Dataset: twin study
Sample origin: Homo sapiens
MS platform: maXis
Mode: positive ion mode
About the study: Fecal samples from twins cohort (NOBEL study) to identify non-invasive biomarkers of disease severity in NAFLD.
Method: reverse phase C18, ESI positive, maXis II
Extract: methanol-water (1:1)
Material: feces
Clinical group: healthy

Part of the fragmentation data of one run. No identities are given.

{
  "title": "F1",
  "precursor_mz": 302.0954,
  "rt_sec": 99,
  "MZ": [302.0990, 168.0471, 135.0544, 137.0820, 269.1151, 283.1517, 136.0723, 279.0797, 202.0378, 298.0772, 220.0979, 269.0891, 179.0051, 99.0456, 79.0517, 255.1147, 226.0311, 292.0411, 141.0499, 235.0938, 270.1039, 203.0654],
  "i": [1.000, 0.441, 0.245, 0.189, 0.166, 0.166, 0.147, 0.143, 0.098, 0.098, 0.094, 0.094, 0.091, 0.087, 0.083, 0.083, 0.079, 0.079, 0.072, 0.068, 0.064, 0.060]
}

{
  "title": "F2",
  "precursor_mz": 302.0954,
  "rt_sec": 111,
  "MZ": [302.0968, 168.0490, 136.0750, 135.0559, 137.0842, 269.1164, 94.0636, 156.0508, 154.0816, 122.0573, 217.9992, 170.0425, 168.0804, 224.0685, 173.1287, 241.9386, 270.1410, 167.0207, 167.0389, 118.0582, 286.1207],
  "i": [1.000, 0.539, 0.238, 0.229, 0.229, 0.184, 0.126, 0.117, 0.102, 0.093, 0.093, 0.078, 0.075, 0.075, 0.072, 0.066, 0.066, 0.063, 0.063, 0.060, 0.048]
}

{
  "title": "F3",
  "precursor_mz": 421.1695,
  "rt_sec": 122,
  "MZ": [421.1718, 176.0371, 128.0604, 324.0713, 104.0532, 253.1056, 185.1133, 196.9175, 356.9168, 246.0644, 195.0470, 149.0086, 231.9584, 156.9404, 169.0747, 172.0794, 192.0544, 221.0266, 377.0986, 406.1933, 293.1183, 357.2111],
  "i": [1.000, 0.132, 0.110, 0.110, 0.107, 0.107, 0.103, 0.103, 0.103, 0.096, 0.092, 0.088, 0.081, 0.077, 0.077, 0.077, 0.077, 0.077, 0.077, 0.077, 0.074, 0.074]
}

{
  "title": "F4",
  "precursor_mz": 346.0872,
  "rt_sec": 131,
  "MZ": [346.0901, 214.1157, 200.1373, 212.0356, 135.0533, 344.1302, 228.1356, 152.0747, 311.1429, 258.1486, 283.1198, 186.1296, 135.0677, 237.0525, 312.6732, 217.0739, 221.0538, 241.1500, 300.1908, 328.1940, 202.9060, 235.0936],
  "i": [1.000, 0.421, 0.346, 0.307, 0.218, 0.213, 0.208, 0.188, 0.178, 0.173, 0.168, 0.158, 0.153, 0.153, 0.149, 0.144, 0.134, 0.129, 0.129, 0.129, 0.124, 0.124]
}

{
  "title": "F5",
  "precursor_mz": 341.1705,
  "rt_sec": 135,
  "MZ": [341.1725, 86.0967, 217.0780, 334.7046, 339.1834, 229.0665, 238.0615, 330.6926, 321.1149, 212.0955, 241.1153, 305.1551, 91.0583, 143.1184, 170.0951, 282.0612, 84.0840, 157.1335, 206.1181, 287.1021, 233.1228, 252.1511],
  "i": [1.000, 0.192, 0.144, 0.132, 0.122, 0.111, 0.106, 0.106, 0.104, 0.099, 0.096, 0.094, 0.089, 0.089, 0.089, 0.081, 0.078, 0.078, 0.078, 0.078, 0.076, 0.076]
}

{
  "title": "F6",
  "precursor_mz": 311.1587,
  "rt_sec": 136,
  "MZ": [311.1589, 211.1081, 193.1023, 126.0910, 309.1007, 144.0555, 229.0375, 252.1236, 81.0330, 148.0728, 111.0564, 119.0585, 120.0786, 259.1069, 83.0481, 293.1478, 110.0706, 128.0679, 147.0910, 275.1280, 114.0541, 195.1084],
  "i": [1.000, 0.197, 0.169, 0.141, 0.129, 0.125, 0.125, 0.125, 0.120, 0.120, 0.116, 0.116, 0.116, 0.116, 0.108, 0.108, 0.104, 0.100, 0.100, 0.100, 0.092, 0.088]
}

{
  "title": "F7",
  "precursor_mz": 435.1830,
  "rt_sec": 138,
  "MZ": [435.1855, 433.2054, 361.1460, 163.0370, 432.6840, 421.1069, 217.1166, 173.1388, 205.1066, 270.1916, 386.2081, 393.7244, 210.1623, 120.0768, 418.0477, 207.1127, 84.0810, 215.0832, 381.1789, 390.0923, 407.1534, 433.1038],
  "i": [1.000, 0.076, 0.049, 0.048, 0.046, 0.045, 0.040, 0.039, 0.038, 0.036, 0.036, 0.036, 0.034, 0.032, 0.032, 0.031, 0.030, 0.030, 0.030, 0.030, 0.030, 0.030]
}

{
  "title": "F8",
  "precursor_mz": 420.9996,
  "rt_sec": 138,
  "MZ": [419.0030, 238.9860, 421.0042, 221.0185, 382.6867, 401.1957, 243.1391, 134.0883, 340.6881, 182.0928, 409.6549, 310.0083, 86.0958, 132.0496, 138.0001, 419.1347, 132.0639, 152.1089, 165.0549, 240.9864, 150.9722, 244.0134],
  "i": [1.000, 0.445, 0.389, 0.191, 0.163, 0.159, 0.152, 0.131, 0.131, 0.120, 0.120, 0.117, 0.110, 0.106, 0.106, 0.106, 0.102, 0.099, 0.095, 0.095, 0.092, 0.092]
}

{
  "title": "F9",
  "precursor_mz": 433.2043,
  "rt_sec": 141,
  "MZ": [433.2046, 201.0948, 231.1705, 86.0948, 136.0730, 232.1759, 315.1803, 318.1771, 399.1393, 300.1458, 84.0796, 246.1428, 209.1142, 249.1131, 274.1426, 137.0743, 329.1212, 356.8256, 302.1384, 431.2688, 154.1358, 201.1256],
  "i": [1.000, 0.028, 0.027, 0.022, 0.017, 0.015, 0.014, 0.014, 0.013, 0.012, 0.012, 0.012, 0.011, 0.011, 0.010, 0.010, 0.010, 0.010, 0.010, 0.010, 0.009, 0.009]
}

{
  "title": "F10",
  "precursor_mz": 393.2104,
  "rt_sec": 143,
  "MZ": [393.2092, 156.0738, 391.2699, 84.0845, 391.1799, 229.1542, 280.0679, 214.1244, 172.0644, 210.1093, 276.1029, 111.0559, 173.0913, 328.6665, 147.0399, 207.0655, 174.0870, 213.1586, 110.0676, 273.1407, 125.0406, 313.1426],
  "i": [1.000, 0.110, 0.097, 0.086, 0.084, 0.080, 0.080, 0.074, 0.072, 0.072, 0.072, 0.070, 0.068, 0.068, 0.065, 0.065, 0.063, 0.063, 0.061, 0.061, 0.059, 0.059]
}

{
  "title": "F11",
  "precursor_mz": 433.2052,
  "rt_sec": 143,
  "MZ": [433.2052, 86.0966, 195.0892, 136.0740, 203.0947, 271.1397, 219.1349, 123.0619, 165.0583, 318.1688, 182.0806, 424.8657, 431.1523, 84.0452, 98.0537, 211.0701, 237.1120, 376.1678, 115.0899, 159.1053, 347.0736, 191.1216],
  "i": [1.000, 0.229, 0.177, 0.163, 0.137, 0.131, 0.127, 0.124, 0.118, 0.114, 0.111, 0.111, 0.111, 0.108, 0.108, 0.108, 0.108, 0.105, 0.098, 0.098, 0.095, 0.091]
}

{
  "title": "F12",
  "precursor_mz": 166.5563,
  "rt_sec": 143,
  "MZ": [135.0670, 107.0715, 165.0110, 137.0173, 153.0774, 133.0542, 136.0705, 120.0880, 146.0603, 93.0435, 134.0623, 106.0639, 84.9604, 121.1052],
  "i": [1.000, 0.375, 0.297, 0.205, 0.190, 0.094, 0.090, 0.065, 0.061, 0.048, 0.048, 0.041, 0.037, 0.033]
}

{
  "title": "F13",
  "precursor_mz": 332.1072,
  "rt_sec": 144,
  "MZ": [314.0954, 332.1069, 180.0337, 86.0947, 181.0377, 185.1642, 231.1716, 166.0273, 134.0605, 135.0686, 165.0095, 213.1593, 219.0710, 149.0631, 120.0795, 104.0544, 179.0248, 132.0764, 225.0923, 315.0927, 242.0752, 308.1118],
  "i": [1.000, 0.799, 0.781, 0.394, 0.394, 0.390, 0.383, 0.309, 0.294, 0.290, 0.260, 0.238, 0.234, 0.212, 0.178, 0.167, 0.141, 0.138, 0.138, 0.138, 0.134, 0.126]
}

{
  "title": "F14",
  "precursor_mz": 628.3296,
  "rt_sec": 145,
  "MZ": [415.2187, 155.0813, 416.2252, 284.1214, 186.1243, 626.2617, 86.0961, 417.2169, 628.3386, 120.0759, 219.0677, 243.1319, 595.3114, 84.0781, 169.0972, 337.1064, 417.1869, 581.2789, 302.1318, 550.2498, 97.8568, 130.0514],
  "i": [1.000, 0.208, 0.190, 0.180, 0.125, 0.091, 0.089, 0.087, 0.079, 0.078, 0.071, 0.071, 0.071, 0.070, 0.061, 0.061, 0.060, 0.057, 0.054, 0.052, 0.051, 0.051]
}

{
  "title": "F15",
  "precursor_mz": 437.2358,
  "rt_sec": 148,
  "MZ": [437.2380, 141.0587, 435.2191, 136.0773, 124.0783, 309.1075, 214.0842, 333.1983, 171.1083, 258.0780, 128.0420, 175.1232, 96.0808, 252.0672, 277.0872, 308.7094, 418.1541, 110.0708, 175.0834, 314.1117, 157.0814, 271.1380],
  "i": [1.000, 0.099, 0.092, 0.086, 0.080, 0.078, 0.075, 0.071, 0.069, 0.069, 0.067, 0.067, 0.063, 0.063, 0.063, 0.063, 0.063, 0.059, 0.059, 0.059, 0.057, 0.057]
}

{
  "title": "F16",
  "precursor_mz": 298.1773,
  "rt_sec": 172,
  "MZ": [126.0893, 83.0828, 197.0985, 213.1402, 285.1572, 183.0956, 271.1490, 259.1641, 198.1093, 124.0773, 212.1266, 96.0826, 211.1295, 225.1337, 255.1147, 286.1592, 182.0831, 183.9894, 195.0987, 98.0944, 245.2512, 251.1164],
  "i": [1.000, 0.376, 0.326, 0.298, 0.248, 0.235, 0.207, 0.194, 0.191, 0.185, 0.179, 0.176, 0.172, 0.144, 0.144, 0.138, 0.125, 0.125, 0.125, 0.122, 0.122, 0.116]
}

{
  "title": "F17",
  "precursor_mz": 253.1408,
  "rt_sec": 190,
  "MZ": [253.1404, 251.1405, 234.1048, 208.9844, 251.1114, 219.1315, 173.0160, 230.0142, 155.0718, 164.1433, 189.0580, 192.1084, 211.9344, 144.0761, 212.0102, 211.0725, 193.1201],
  "i": [1.000, 0.110, 0.092, 0.080, 0.080, 0.076, 0.073, 0.073, 0.064, 0.064, 0.064, 0.061, 0.061, 0.055, 0.055, 0.052, 0.046]
}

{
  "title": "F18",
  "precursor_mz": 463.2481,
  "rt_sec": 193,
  "MZ": [207.0924, 405.2013, 208.0957, 180.0810, 190.0641, 192.0705, 406.2097, 235.0971, 206.0821, 191.0713, 463.2455, 371.1908, 178.0783, 331.1544, 193.0826, 445.2437, 152.0630, 417.2007, 165.0649, 399.1982, 375.1923, 461.2464],
  "i": [1.000, 0.486, 0.176, 0.106, 0.085, 0.075, 0.073, 0.069, 0.067, 0.062, 0.059, 0.056, 0.045, 0.045, 0.044, 0.043, 0.040, 0.039, 0.038, 0.036, 0.034, 0.033]
}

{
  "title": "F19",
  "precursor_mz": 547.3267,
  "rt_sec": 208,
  "MZ": [547.3309, 255.1487, 422.2442, 256.1540, 319.1677, 348.1982, 240.1215, 423.2573, 334.1830, 318.1604, 304.1470, 545.3443, 181.0821, 275.1395, 191.0909, 345.1956, 253.1370, 296.0834, 424.2622, 170.0809, 286.1685, 274.1468],
  "i": [1.000, 0.833, 0.645, 0.221, 0.188, 0.186, 0.183, 0.183, 0.132, 0.127, 0.099, 0.092, 0.087, 0.085, 0.082, 0.082, 0.080, 0.080, 0.078, 0.075, 0.075, 0.073]
}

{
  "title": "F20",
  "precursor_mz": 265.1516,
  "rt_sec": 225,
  "MZ": [253.1277, 233.1386, 214.1019, 263.1259, 217.1246, 219.1484, 245.1118, 224.1303, 250.1356, 263.1622, 169.0709, 182.0682, 210.1008, 241.1142, 202.0809, 219.0383, 97.9910, 164.0623, 239.1721, 261.9444, 217.0779, 183.1140],
  "i": [1.000, 0.832, 0.590, 0.590, 0.530, 0.494, 0.446, 0.434, 0.434, 0.398, 0.374, 0.374, 0.374, 0.374, 0.349, 0.349, 0.337, 0.337, 0.337, 0.337, 0.301, 0.265]
}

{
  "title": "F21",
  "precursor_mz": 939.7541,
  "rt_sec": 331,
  "MZ": [339.2197, 639.4826, 357.2283, 640.4906, 375.2397, 358.2363, 340.2265, 376.2623, 343.2070, 321.2176, 357.1789, 359.2316, 641.4918, 145.0155, 337.1679, 293.0948, 265.1546, 642.4850, 179.0007, 935.5179, 275.1325, 721.4058],
  "i": [1.000, 0.596, 0.402, 0.295, 0.262, 0.158, 0.144, 0.059, 0.058, 0.054, 0.046, 0.046, 0.043, 0.041, 0.038, 0.036, 0.035, 0.034, 0.033, 0.033, 0.032, 0.032]
}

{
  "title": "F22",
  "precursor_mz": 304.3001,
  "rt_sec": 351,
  "MZ": [304.2963, 271.2387, 80.0472, 151.1303, 266.2481],
  "i": [1.000, 0.111, 0.096, 0.090, 0.050]
}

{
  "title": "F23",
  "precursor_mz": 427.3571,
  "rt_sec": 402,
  "MZ": [427.3595, 165.0908, 409.3470, 215.1786, 201.1634, 207.1737, 189.1621, 175.1474, 203.1819, 177.1640, 410.3468, 193.1589, 163.1479, 119.0855, 219.1788, 205.1226, 107.0841, 166.0944, 97.0659, 391.3368, 161.1323, 205.1578],
  "i": [1.000, 0.864, 0.779, 0.314, 0.309, 0.197, 0.188, 0.176, 0.175, 0.170, 0.168, 0.150, 0.129, 0.121, 0.115, 0.100, 0.099, 0.097, 0.095, 0.094, 0.086, 0.084]
}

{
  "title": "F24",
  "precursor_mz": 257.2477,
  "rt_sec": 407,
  "MZ": [257.2497, 95.0850, 185.0829, 83.0481, 251.9119, 117.0878, 167.1445, 83.0866, 171.1368, 210.8781, 238.2318, 205.1777, 239.1352, 177.1628, 223.2019, 198.1441, 233.9339, 201.1761, 85.1027, 206.1993, 237.2249],
  "i": [1.000, 0.131, 0.117, 0.104, 0.097, 0.091, 0.084, 0.077, 0.077, 0.077, 0.074, 0.070, 0.067, 0.060, 0.060, 0.057, 0.057, 0.054, 0.050, 0.050, 0.047]
}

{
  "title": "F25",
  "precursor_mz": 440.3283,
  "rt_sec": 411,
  "MZ": [440.3255, 305.2798, 158.0373, 115.0545, 119.9654, 90.9743, 184.0785, 381.3431, 81.0731, 119.0860, 163.1507, 95.0848, 139.0748, 215.1336, 231.0319, 335.3328, 249.1899, 251.2078, 341.2446, 358.0522, 177.0915, 219.1483],
  "i": [1.000, 0.067, 0.064, 0.048, 0.043, 0.039, 0.039, 0.039, 0.038, 0.038, 0.038, 0.032, 0.030, 0.030, 0.030, 0.029, 0.027, 0.027, 0.027, 0.027, 0.026, 0.026]
}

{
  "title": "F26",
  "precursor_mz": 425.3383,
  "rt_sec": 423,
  "MZ": [425.3379, 423.3252, 122.1038, 129.0695, 183.1219, 290.1417, 417.7716, 423.3767, 133.1026, 201.1596, 147.0000, 151.9739, 156.0958, 204.1449, 145.1038, 91.0488, 124.0887, 423.1978, 177.1585, 297.2658],
  "i": [1.000, 0.115, 0.069, 0.055, 0.051, 0.049, 0.049, 0.049, 0.046, 0.046, 0.044, 0.044, 0.044, 0.044, 0.042, 0.038, 0.035, 0.035, 0.029, 0.029]
}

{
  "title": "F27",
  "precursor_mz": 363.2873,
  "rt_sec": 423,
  "MZ": [363.2821, 193.0843, 110.1029, 111.1205, 80.9464, 107.0862, 339.2123, 360.2285, 240.8626, 361.1597, 361.2660],
  "i": [1.000, 0.175, 0.147, 0.138, 0.115, 0.115, 0.083, 0.083, 0.078, 0.078, 0.069]
}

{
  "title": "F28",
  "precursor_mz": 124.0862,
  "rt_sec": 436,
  "MZ": [124.0863, 120.9704],
  "i": [1.000, 0.080]
}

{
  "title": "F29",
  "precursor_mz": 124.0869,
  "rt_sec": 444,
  "MZ": [124.0871, 83.0568],
  "i": [1.000, 0.089]
}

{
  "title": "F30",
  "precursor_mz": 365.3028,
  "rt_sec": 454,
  "MZ": [363.2918, 189.1173, 249.1424, 179.0639, 101.0597, 196.0987, 191.0677, 304.1725],
  "i": [1.000, 0.686, 0.608, 0.588, 0.451, 0.392, 0.353, 0.333]
}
